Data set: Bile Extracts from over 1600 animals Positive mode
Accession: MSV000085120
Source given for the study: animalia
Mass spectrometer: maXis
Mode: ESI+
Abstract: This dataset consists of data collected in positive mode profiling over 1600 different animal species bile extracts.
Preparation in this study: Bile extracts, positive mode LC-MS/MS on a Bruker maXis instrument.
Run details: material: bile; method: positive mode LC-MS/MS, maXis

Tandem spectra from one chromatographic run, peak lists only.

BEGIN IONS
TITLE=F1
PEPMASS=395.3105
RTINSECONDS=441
395.308 100
184.073 28
121.097 4
189.165 4
209.152 4
155.006 4
158.067 4
326.202 4
392.347 4
159.119 3
352.294 3
199.150 3
126.010 3
393.366 3
187.146 3
259.210 3
361.284 3
167.093 3
END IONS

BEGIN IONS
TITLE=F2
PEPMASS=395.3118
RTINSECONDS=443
395.312 100
184.073 70
125.004 16
126.010 14
393.318 10
95.085 10
159.119 9
157.102 9
109.098 8
393.288 7
393.226 6
110.104 6
105.071 6
107.084 6
305.214 6
187.145 5
154.063 5
331.262 5
END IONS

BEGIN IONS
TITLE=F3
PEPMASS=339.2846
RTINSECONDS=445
339.286 100
320.288 19
138.095 7
100.075 7
321.266 6
169.050 5
294.292 5
223.196 5
295.176 4
293.255 4
107.074 4
167.031 4
127.040 4
111.083 4
321.222 4
138.065 4
268.300 4
155.110 4
END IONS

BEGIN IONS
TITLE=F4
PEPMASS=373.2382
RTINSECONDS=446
373.233 100
358.347 35
371.281 34
371.233 29
109.101 27
147.090 24
355.270 24
358.323 22
132.073 21
148.121 21
189.123 21
226.168 20
107.081 20
355.235 19
145.089 19
295.240 19
136.025 19
337.262 18
END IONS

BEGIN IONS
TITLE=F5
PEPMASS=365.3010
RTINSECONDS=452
365.300 100
363.297 19
179.142 15
123.077 12
112.076 11
121.103 11
107.090 9
109.097 9
180.138 9
347.293 8
187.155 8
149.130 8
362.296 8
184.077 7
363.222 7
348.293 7
346.312 7
140.070 7
END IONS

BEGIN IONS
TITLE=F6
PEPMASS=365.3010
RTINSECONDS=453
365.305 100
179.140 19
363.291 18
254.285 12
347.313 12
140.071 10
303.278 9
197.119 9
121.099 8
184.070 8
320.262 8
95.084 8
131.081 8
137.095 8
109.070 7
145.100 7
159.110 7
108.039 7
END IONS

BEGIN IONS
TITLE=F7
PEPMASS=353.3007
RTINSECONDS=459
353.301 100
334.306 91
335.314 69
179.142 42
351.284 28
184.070 26
334.244 22
166.115 21
152.104 21
148.109 19
351.207 17
201.161 17
125.062 16
181.150 16
138.093 16
180.149 16
117.058 15
193.120 15
END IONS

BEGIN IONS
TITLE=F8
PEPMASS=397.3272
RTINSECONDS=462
397.325 100
184.074 11
348.322 11
95.081 9
350.345 8
175.113 6
395.293 6
381.312 5
223.145 5
366.337 5
147.113 5
149.127 5
126.065 5
267.189 5
381.259 5
131.088 4
145.101 4
227.181 4
END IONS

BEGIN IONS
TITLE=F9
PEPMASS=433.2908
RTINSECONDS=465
332.195 100
433.290 94
333.200 64
147.041 58
205.116 19
204.112 18
251.162 16
237.144 13
334.202 10
165.054 8
222.120 7
203.104 6
148.047 6
259.169 6
401.255 5
221.149 4
252.167 4
146.999 4
END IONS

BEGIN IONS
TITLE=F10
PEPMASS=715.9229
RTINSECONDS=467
204.087 100
186.076 55
264.265 51
184.073 47
386.302 28
520.507 26
144.066 20
521.512 16
168.068 15
713.497 14
138.057 12
126.057 11
407.165 10
205.087 10
654.452 10
265.275 10
282.274 9
682.550 8
END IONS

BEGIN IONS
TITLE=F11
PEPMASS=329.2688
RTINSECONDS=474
184.073 100
264.268 63
265.273 16
124.998 6
185.075 6
228.233 4
END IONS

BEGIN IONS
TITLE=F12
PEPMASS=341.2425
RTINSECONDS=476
184.073 100
264.266 35
265.270 28
185.078 18
124.999 14
186.079 5
266.276 4
98.988 4
107.082 4
228.230 3
185.131 3
END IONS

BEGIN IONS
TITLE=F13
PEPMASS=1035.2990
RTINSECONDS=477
697.523 100
698.526 45
638.449 25
699.527 12
639.458 10
697.403 7
184.074 4
514.457 4
700.539 4
END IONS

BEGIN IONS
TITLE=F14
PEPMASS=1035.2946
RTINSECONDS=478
697.524 100
698.527 42
638.451 22
699.527 12
639.456 9
184.073 4
632.524 3
514.448 3
END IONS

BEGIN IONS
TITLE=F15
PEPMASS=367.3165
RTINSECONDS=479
367.319 100
348.320 17
349.329 5
105.069 4
159.115 3
145.106 3
365.288 3
124.072 3
154.124 3
166.134 3
255.206 3
305.272 2
130.068 2
152.112 2
336.306 2
95.082 2
121.106 2
167.121 2
END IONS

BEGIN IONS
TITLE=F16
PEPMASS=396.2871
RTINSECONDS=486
396.283 100
394.323 10
336.321 9
184.065 8
107.084 8
394.265 8
125.002 6
338.303 5
287.221 5
165.161 5
262.132 4
329.245 4
157.104 4
254.175 4
98.966 4
109.102 4
95.083 4
147.121 4
END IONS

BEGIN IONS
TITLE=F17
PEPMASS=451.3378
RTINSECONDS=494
451.343 100
392.314 13
419.356 11
239.148 10
184.070 8
361.322 7
381.278 6
420.355 6
413.257 6
402.344 5
301.213 5
436.388 4
433.319 4
163.081 4
413.220 4
207.040 4
338.305 4
240.174 4
END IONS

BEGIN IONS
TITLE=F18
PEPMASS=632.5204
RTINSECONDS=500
632.520 100
630.510 17
614.505 11
630.443 5
615.508 4
184.074 3
629.534 2
630.588 2
462.358 2
614.433 1
104.106 1
264.273 1
571.377 1
293.234 1
109.064 1
629.472 1
504.409 1
226.943 1
END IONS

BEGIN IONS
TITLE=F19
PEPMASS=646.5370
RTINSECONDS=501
646.533 100
250.183 4
644.453 4
644.592 4
629.538 3
644.530 3
644.488 3
184.081 3
628.517 2
376.332 2
404.296 2
616.528 2
643.395 2
644.641 1
138.087 1
361.316 1
628.474 1
347.303 1
END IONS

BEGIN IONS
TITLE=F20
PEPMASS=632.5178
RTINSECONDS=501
632.518 100
630.506 39
614.491 7
615.493 7
629.604 6
629.530 6
630.613 5
265.190 5
104.112 5
630.392 5
267.214 4
616.538 4
158.961 3
603.527 3
311.231 3
146.985 3
226.928 3
614.385 3
END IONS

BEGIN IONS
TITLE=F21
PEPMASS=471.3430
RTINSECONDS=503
471.342 100
469.386 31
439.321 13
184.069 9
440.340 5
401.300 5
442.357 5
158.061 3
109.104 3
173.109 3
190.121 3
158.904 3
200.939 3
96.046 3
188.062 3
279.223 3
144.066 2
423.356 2
END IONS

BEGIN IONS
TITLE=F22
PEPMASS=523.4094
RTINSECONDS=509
523.405 100
254.281 66
521.393 20
505.403 17
255.286 16
268.300 12
520.390 11
184.077 9
240.258 6
125.003 5
520.279 5
506.429 5
379.378 5
250.137 4
111.077 4
350.275 4
382.416 4
448.296 4
END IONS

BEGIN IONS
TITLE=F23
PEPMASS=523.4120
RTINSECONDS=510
523.411 100
254.287 62
505.414 15
521.401 15
268.295 13
484.347 12
184.075 10
506.410 10
483.337 9
521.442 9
505.346 8
521.333 7
255.279 7
125.135 7
453.331 6
505.456 6
184.876 6
492.307 6
END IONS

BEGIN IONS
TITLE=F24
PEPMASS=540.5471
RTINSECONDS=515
540.550 100
311.293 4
200.945 2
104.106 2
538.541 2
284.271 1
538.378 1
538.423 1
256.266 1
522.519 1
184.074 1
538.456 1
264.267 1
283.259 1
524.304 1
125.000 1
537.427 1
537.361 1
END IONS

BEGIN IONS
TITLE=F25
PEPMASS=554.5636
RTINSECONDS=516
554.564 100
552.542 3
552.397 2
552.452 1
264.262 1
268.295 1
551.490 1
519.401 1
485.332 1
244.091 1
282.284 1
538.354 1
157.098 1
184.068 1
END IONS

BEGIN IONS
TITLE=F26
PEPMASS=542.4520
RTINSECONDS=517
542.450 100
540.550 93
200.953 6
540.420 6
256.261 4
184.074 3
END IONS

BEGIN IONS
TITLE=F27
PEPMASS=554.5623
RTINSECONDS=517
554.563 100
552.544 2
284.302 1
552.344 1
END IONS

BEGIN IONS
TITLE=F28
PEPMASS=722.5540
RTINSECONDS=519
722.554 100
184.073 73
185.076 4
260.235 3
720.566 2
542.459 2
END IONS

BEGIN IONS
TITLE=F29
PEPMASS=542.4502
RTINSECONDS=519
540.550 100
542.446 22
200.953 9
311.296 4
256.270 4
END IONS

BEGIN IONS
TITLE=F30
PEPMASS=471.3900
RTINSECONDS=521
187.084 100
453.381 67
471.388 35
454.389 18
188.096 10
454.333 5
453.282 4
455.385 4
189.096 4
452.411 3
END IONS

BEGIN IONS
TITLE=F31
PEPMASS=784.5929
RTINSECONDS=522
784.583 100
184.075 41
781.541 12
653.476 9
646.544 8
782.563 7
654.496 7
647.536 7
655.486 6
146.982 6
780.554 6
782.661 6
306.195 5
349.269 5
371.309 5
781.671 5
530.496 5
371.275 4
END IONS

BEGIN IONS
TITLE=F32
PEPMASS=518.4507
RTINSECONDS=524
518.452 100
274.255 4
257.229 4
228.235 3
158.961 3
515.470 3
472.371 2
159.106 2
516.356 2
133.084 2
184.074 2
500.498 2
516.444 2
347.309 2
135.119 2
119.066 2
236.200 2
515.402 2
END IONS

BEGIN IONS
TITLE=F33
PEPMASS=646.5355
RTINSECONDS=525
646.536 100
518.416 17
519.418 6
644.508 2
628.528 1
264.170 1
282.179 1
643.617 1
520.418 1
643.583 1
629.538 1
644.612 1
END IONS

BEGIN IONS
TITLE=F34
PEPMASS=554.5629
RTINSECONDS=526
554.563 100
552.367 1
497.268 1
226.942 1
552.551 1
184.075 1
268.299 1
108.078 1
497.304 1
552.415 1
551.405 1
95.085 1
444.384 1
498.279 1
141.068 1
415.315 1
313.163 1
296.220 1
END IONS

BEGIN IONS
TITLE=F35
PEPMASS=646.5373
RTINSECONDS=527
646.536 100
518.414 16
519.422 5
644.522 3
644.591 1
628.528 1
264.174 1
520.432 1
643.613 1
643.525 1
629.546 1
643.452 1
END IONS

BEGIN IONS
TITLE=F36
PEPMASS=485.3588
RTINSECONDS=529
485.357 100
217.048 3
202.103 3
464.436 3
437.255 3
456.362 2
450.292 2
217.077 2
223.099 2
256.276 2
482.353 2
319.306 2
266.191 2
274.262 2
283.268 2
382.337 2
END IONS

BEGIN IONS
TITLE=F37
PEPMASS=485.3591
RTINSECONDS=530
485.355 100
455.341 7
447.340 7
290.212 5
465.418 5
222.105 5
482.376 5
442.384 4
429.318 4
330.182 4
354.325 4
483.281 3
190.144 3
217.059 3
442.316 3
483.367 3
236.214 3
196.126 3
END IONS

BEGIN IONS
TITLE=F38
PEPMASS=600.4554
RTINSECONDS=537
532.464 100
533.468 43
534.472 8
598.589 5
598.473 3
END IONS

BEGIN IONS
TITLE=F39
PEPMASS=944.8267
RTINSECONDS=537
532.469 100
533.469 28
435.339 14
532.339 5
436.347 5
534.488 4
437.190 4
184.057 4
533.353 3
226.948 3
END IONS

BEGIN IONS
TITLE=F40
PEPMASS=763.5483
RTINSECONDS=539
763.548 100
318.179 39
147.040 10
184.072 7
761.576 7
319.182 7
761.518 7
598.521 5
599.524 5
760.546 5
468.361 4
746.528 3
318.081 2
745.528 2
743.602 2
759.592 2
435.343 2
317.164 2
END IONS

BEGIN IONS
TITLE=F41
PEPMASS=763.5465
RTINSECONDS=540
763.554 100
318.181 43
598.509 17
761.611 16
760.570 10
532.465 9
147.038 9
599.491 7
759.592 7
319.174 5
184.073 5
761.486 4
599.551 4
367.334 4
514.464 4
509.367 4
272.242 3
435.347 3
END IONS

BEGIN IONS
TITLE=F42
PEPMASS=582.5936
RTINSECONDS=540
582.593 100
580.571 16
579.506 4
264.268 4
579.582 2
174.126 2
580.370 2
264.217 2
252.275 1
580.412 1
280.293 1
310.295 1
327.234 1
297.319 1
517.411 1
314.291 1
375.310 1
579.369 1
END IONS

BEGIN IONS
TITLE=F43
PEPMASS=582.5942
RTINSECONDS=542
582.595 100
580.573 8
579.515 7
264.263 3
579.460 2
282.279 1
580.407 1
550.360 1
270.279 1
252.259 1
562.572 1
310.307 1
564.560 1
280.292 1
551.373 1
326.305 1
312.287 1
166.101 1
END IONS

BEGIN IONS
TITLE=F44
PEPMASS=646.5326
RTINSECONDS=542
578.511 100
646.538 82
579.514 45
612.493 32
614.500 21
644.486 20
644.529 18
615.515 13
613.496 11
580.531 10
643.633 7
643.489 6
644.625 5
616.524 5
617.510 5
535.283 4
264.172 4
535.314 3
END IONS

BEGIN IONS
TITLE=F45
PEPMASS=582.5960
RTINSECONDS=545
582.594 100
580.574 4
580.509 2
579.544 1
579.508 1
579.398 1
END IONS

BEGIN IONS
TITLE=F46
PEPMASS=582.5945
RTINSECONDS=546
582.594 100
580.574 3
579.513 1
264.266 1
END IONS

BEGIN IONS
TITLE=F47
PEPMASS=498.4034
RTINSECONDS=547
498.402 100
470.408 25
191.104 21
471.412 11
192.112 8
190.096 7
219.098 3
188.119 3
220.108 3
496.378 2
204.118 2
226.955 2
176.073 2
495.392 1
495.355 1
472.416 1
205.113 1
467.381 1
END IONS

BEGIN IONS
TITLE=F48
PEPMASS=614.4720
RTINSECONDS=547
546.483 100
547.491 37
584.552 7
548.489 6
583.583 6
611.614 6
612.602 6
611.549 4
612.510 4
314.699 3
END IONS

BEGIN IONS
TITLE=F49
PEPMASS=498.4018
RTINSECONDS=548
498.399 100
470.408 41
191.105 30
190.094 11
471.410 9
235.090 8
158.968 7
470.308 5
192.107 5
233.080 4
220.099 3
496.365 3
471.322 3
495.360 3
453.258 3
226.945 3
205.117 3
148.113 3
END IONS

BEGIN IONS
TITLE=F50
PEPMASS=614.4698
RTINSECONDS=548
546.484 100
547.483 47
612.496 9
548.481 7
612.569 6
612.609 5
546.348 5
611.620 4
584.547 4
611.497 3
612.413 3
585.564 3
END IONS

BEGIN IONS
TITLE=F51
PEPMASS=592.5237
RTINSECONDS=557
592.529 100
193.157 22
590.480 18
142.942 8
158.955 5
325.214 5
589.449 5
211.061 5
573.494 4
573.437 4
175.146 4
589.493 4
194.158 4
126.952 4
95.087 4
574.426 4
278.255 4
292.249 4
END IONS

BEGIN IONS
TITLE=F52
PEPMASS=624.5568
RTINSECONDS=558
622.029 100
624.553 42
623.035 23
606.542 19
540.009 17
622.539 13
477.995 11
560.500 11
607.546 10
558.018 7
557.983 6
475.988 5
393.967 5
621.902 5
130.049 5
622.970 5
455.987 5
457.976 4
END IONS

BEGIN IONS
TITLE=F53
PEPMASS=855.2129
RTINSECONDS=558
855.207 100
184.072 20
853.640 9
853.545 5
571.483 5
226.948 5
355.064 4
597.483 4
852.647 3
159.118 3
300.058 3
221.175 3
549.463 3
146.985 3
578.495 3
357.055 3
361.011 3
373.114 3
END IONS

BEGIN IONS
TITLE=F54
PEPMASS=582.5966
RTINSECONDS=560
582.594 100
580.565 6
579.504 3
137.047 2
184.892 2
579.415 2
213.084 2
255.294 2
567.513 2
268.265 2
148.072 2
580.337 2
476.443 1
END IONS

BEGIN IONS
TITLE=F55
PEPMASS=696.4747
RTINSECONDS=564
560.500 100
561.505 30
693.533 13
694.526 12
184.075 7
693.482 7
264.268 6
562.487 6
264.227 5
276.198 4
561.337 3
370.347 3
692.516 3
END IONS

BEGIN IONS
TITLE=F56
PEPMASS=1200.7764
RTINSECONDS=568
1200.775 100
1198.787 5
599.518 4
420.883 3
676.220 3
623.479 3
1198.736 3
1197.791 3
338.310 2
725.533 2
732.182 2
900.587 2
320.873 2
END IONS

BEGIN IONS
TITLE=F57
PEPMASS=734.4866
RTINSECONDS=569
598.516 100
599.518 44
600.519 11
731.547 6
732.638 4
599.417 4
END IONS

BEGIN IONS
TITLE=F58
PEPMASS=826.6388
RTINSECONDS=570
826.634 100
301.216 17
824.662 7
824.591 6
823.572 6
598.512 5
149.132 4
302.217 4
226.957 3
368.353 3
395.284 3
184.052 3
170.056 3
726.511 3
169.081 3
279.063 3
758.565 3
175.123 3
END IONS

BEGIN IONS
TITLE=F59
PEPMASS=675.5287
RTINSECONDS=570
675.529 100
184.072 16
395.247 14
606.542 12
643.515 10
642.510 8
673.512 7
673.438 6
372.269 5
673.645 5
673.573 4
604.526 4
607.547 4
367.237 4
654.608 4
672.510 4
672.624 4
607.452 4
END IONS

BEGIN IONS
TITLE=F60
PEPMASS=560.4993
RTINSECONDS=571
560.493 100
491.374 35
492.384 12
274.248 10
284.299 9
558.585 7
131.086 6
557.591 6
257.221 5
558.443 5
130.079 4
123.119 4
491.207 4
159.115 4
175.152 4
557.486 4
268.279 3
180.172 3
END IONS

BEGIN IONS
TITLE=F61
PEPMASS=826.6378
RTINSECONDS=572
826.635 100
301.213 20
302.221 9
302.185 5
824.595 5
824.654 4
491.358 4
824.467 4
447.211 4
218.915 3
216.916 3
301.177 3
824.697 3
823.549 3
339.191 3
342.181 3
161.135 3
370.353 3
END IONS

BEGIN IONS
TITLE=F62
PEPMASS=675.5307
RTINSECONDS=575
675.531 100
184.073 17
395.249 16
606.541 12
673.520 12
673.474 9
673.668 8
396.252 6
200.950 6
605.456 5
642.519 5
325.272 5
607.544 5
672.513 5
607.462 4
604.538 4
200.061 4
407.255 3
END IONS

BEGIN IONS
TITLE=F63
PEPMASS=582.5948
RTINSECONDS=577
582.596 100
529.382 7
580.576 6
176.072 3
111.123 2
539.401 2
579.363 2
419.444 2
200.947 2
283.270 2
232.181 2
529.336 2
278.121 2
278.273 2
299.153 2
580.485 2
END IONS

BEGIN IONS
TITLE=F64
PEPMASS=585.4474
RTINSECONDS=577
585.447 100
582.595 87
583.598 73
529.389 17
583.524 10
128.070 10
582.482 8
583.478 8
165.087 7
137.054 5
135.000 5
582.433 4
530.392 4
583.406 4
428.357 4
550.466 4
301.178 3
123.042 3
END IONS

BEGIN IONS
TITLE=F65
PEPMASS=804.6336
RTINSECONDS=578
804.630 100
158.961 17
226.949 17
184.075 8
802.605 7
801.471 7
725.557 7
176.071 6
802.465 6
801.639 6
802.528 6
598.516 6
599.528 5
733.505 5
296.227 5
786.614 4
436.169 4
394.885 4
END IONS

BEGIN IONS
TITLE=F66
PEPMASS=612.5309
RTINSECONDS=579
612.535 100
610.628 33
610.573 19
610.541 18
609.584 7
610.427 5
264.264 4
592.530 4
107.076 4
609.552 4
609.484 4
324.333 3
225.097 3
344.319 3
265.271 3
135.006 3
306.264 3
340.243 3
END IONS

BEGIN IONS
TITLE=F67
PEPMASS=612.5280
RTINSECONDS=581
612.531 100
610.629 30
610.515 11
610.455 4
609.606 3
371.253 2
541.444 2
579.488 2
137.040 2
609.507 2
609.450 2
542.430 2
569.387 2
240.222 2
415.327 2
578.454 2
95.076 2
357.196 2
END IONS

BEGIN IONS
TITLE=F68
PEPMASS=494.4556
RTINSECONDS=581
280.298 100
494.452 59
281.299 34
462.421 17
182.152 15
280.252 11
214.185 11
491.378 9
266.286 8
170.191 6
476.449 6
282.314 6
462.263 5
492.400 5
95.079 5
221.063 5
463.424 5
396.353 5
END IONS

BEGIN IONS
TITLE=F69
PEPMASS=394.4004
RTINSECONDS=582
394.402 100
252.255 23
252.270 22
366.410 19
376.392 12
253.269 11
280.294 11
367.422 8
268.301 8
252.224 7
109.097 7
195.201 6
158.960 6
377.389 6
266.279 6
142.106 5
366.362 5
112.113 5
END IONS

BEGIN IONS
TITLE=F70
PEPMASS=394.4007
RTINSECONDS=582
394.402 100
268.296 31
252.266 28
280.298 25
366.407 13
95.080 8
376.408 6
306.313 6
154.168 5
269.290 5
376.379 5
366.357 5
213.241 4
124.053 4
END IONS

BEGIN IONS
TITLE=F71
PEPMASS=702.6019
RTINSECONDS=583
184.072 100
702.599 72
226.946 15
700.558 11
371.257 8
699.576 8
699.536 6
574.488 5
351.291 4
699.469 4
362.925 4
185.074 4
185.041 4
125.001 3
END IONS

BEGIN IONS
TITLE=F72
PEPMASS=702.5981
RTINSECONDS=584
184.072 100
702.599 78
371.252 10
700.595 9
700.546 7
226.951 6
185.074 6
699.578 5
699.490 4
362.933 4
563.456 4
372.254 4
700.681 3
294.942 3
END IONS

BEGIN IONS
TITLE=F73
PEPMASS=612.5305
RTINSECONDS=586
612.528 100
610.633 82
355.067 30
610.519 30
239.092 26
610.479 24
299.068 22
285.007 22
167.055 14
357.054 11
609.599 11
303.017 10
373.078 9
356.089 9
418.984 8
300.056 8
266.995 8
344.974 8
END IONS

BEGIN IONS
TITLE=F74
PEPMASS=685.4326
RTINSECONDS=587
685.433 100
END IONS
